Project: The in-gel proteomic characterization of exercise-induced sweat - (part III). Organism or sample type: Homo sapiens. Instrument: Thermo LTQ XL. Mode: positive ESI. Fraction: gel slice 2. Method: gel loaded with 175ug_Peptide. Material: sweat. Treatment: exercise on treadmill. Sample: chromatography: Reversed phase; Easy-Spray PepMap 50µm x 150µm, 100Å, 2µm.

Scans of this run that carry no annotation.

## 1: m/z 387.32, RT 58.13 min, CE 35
large: 369.25
medium: 351.22
small: 115.02; 370.15

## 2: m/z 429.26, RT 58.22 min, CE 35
large: 411.29; 410.43
medium: 385.14; 340.93; 370.32; 401.26; 393.34; 409.34; 335.17
small: 412.19; 352.28; 402.19; 386.22; 400.35; 383.26; 227.08; 384.16; 369.30

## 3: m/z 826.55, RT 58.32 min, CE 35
large: 808.41; 807.67
medium: 422.28; 782.12; 789.97; 798.55; 809.24; 780.58; 737.73; 782.94; 753.82; 791.02; 606.36
small: 763.37; 768.49; 797.89; 761.09; 814.43

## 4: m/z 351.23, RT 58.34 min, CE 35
large: 333.19
medium: 315.21; 305.26; 323.18
small: 277.15; 281.24; 223.03; 209.14; 291.30; 227.22; 309.21; 295.06; 237.21; 225.18; 253.20; 250.23; 251.16; 241.16

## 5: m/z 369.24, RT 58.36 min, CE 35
large: 351.16
medium: 333.14; 341.09
small: 315.32; 323.29; 281.17; 241.13; 325.17; 327.17; 305.02; 313.18; 309.10; 209.12; 328.14; 295.30; 269.17; 243.13; 299.18

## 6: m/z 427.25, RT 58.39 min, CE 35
large: 373.27
medium: 355.28; 390.58; 372.57

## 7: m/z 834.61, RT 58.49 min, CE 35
large: 816.57
medium: 817.49; 815.46; 790.45; 663.39; 834.26
small: 634.47; 780.75; 798.58; 755.84; 646.28; 545.21; 807.50; 745.62; 775.48; 778.39; 664.56; 632.64

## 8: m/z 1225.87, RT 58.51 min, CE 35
large: 1207.14; 1208.04
medium: 918.53; 1145.69; 1114.56; 645.66; 1013.77; 1164.26; 1116.93; 1198.55; 860.05; 1208.68; 891.34; 1181.55; 1167.62; 974.29; 778.12; 932.97

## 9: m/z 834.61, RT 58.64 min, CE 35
large: 815.99; 817.11
medium: 798.49; 790.74; 788.52; 685.64; 792.20; 646.61; 779.31; 741.22; 578.52; 594.62; 495.39; 806.91; 647.67; 697.12; 770.17
small: 427.29

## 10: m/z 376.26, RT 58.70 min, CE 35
large: 302.19; 293.20
medium: 209.09; 358.21; 292.39
small: 275.24; 219.09; 210.18

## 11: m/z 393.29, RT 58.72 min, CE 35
large: 376.31

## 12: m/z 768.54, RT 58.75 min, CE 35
large: 750.34
medium: 265.41; 749.22; 722.31; 723.54; 724.52; 664.45; 751.23; 733.37; 531.28; 675.08; 721.61; 670.47; 645.89
small: 588.25; 655.89; 521.65; 740.05
